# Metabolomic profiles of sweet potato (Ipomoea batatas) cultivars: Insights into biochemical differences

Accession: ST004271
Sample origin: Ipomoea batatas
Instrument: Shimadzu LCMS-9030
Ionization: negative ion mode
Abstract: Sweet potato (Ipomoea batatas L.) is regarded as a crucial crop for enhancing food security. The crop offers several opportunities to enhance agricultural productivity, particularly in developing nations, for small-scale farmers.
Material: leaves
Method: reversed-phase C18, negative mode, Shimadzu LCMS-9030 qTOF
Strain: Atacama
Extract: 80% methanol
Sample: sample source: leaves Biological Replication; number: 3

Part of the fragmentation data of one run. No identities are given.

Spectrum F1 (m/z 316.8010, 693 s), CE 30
(126.8803 1000)

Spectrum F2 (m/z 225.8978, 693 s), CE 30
(135.9017 1000)

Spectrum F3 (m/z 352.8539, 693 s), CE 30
(102.9491 730)
(130.8892 1000)

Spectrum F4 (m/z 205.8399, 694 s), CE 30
(125.8729 1000)
(160.8427 316)
(189.2728 141)

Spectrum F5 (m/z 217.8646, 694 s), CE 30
(127.8702 918)
(128.8765 1000)

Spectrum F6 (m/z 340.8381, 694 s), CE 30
(113.8330 1000)

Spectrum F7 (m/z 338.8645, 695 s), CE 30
(102.9486 1000)

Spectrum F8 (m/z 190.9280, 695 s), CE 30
(100.9344 538)
(102.9489 1000)

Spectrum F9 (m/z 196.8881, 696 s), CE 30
(152.8955 1000)

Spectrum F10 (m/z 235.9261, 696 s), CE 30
(101.9405 1000)

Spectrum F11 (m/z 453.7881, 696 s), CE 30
(217.8622 1000)

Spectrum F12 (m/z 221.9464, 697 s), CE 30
(101.9403 1000)

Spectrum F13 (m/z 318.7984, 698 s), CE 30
(128.8775 1000)

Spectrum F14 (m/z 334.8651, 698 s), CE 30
(102.9493 1000)

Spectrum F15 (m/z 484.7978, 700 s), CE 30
(126.5301 1000)

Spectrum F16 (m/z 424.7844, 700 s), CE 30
(268.8522 1000)

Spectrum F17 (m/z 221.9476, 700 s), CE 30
(101.9412 1000)

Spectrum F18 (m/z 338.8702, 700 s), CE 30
(102.9490 1000)

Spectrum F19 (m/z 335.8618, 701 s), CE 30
(102.9495 1000)

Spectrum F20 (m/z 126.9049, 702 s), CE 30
(126.9045 1000)

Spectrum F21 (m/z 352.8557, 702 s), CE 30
(102.9478 786)
(130.8875 1000)

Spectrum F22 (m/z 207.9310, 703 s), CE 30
(127.8699 1000)

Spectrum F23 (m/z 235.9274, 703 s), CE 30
(101.9409 1000)

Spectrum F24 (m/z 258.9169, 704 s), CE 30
(102.9482 1000)

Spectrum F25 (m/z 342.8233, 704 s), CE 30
(152.8948 1000)
(208.8398 500)

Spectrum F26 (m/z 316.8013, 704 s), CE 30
(126.8816 1000)
(276.5262 197)
(287.8367 229)

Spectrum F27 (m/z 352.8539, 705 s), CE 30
(102.9493 1000)
(174.8766 546)

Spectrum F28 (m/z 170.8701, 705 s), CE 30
(126.8797 1000)

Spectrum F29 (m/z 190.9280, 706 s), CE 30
(102.9480 1000)

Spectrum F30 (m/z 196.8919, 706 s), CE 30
(152.8941 1000)
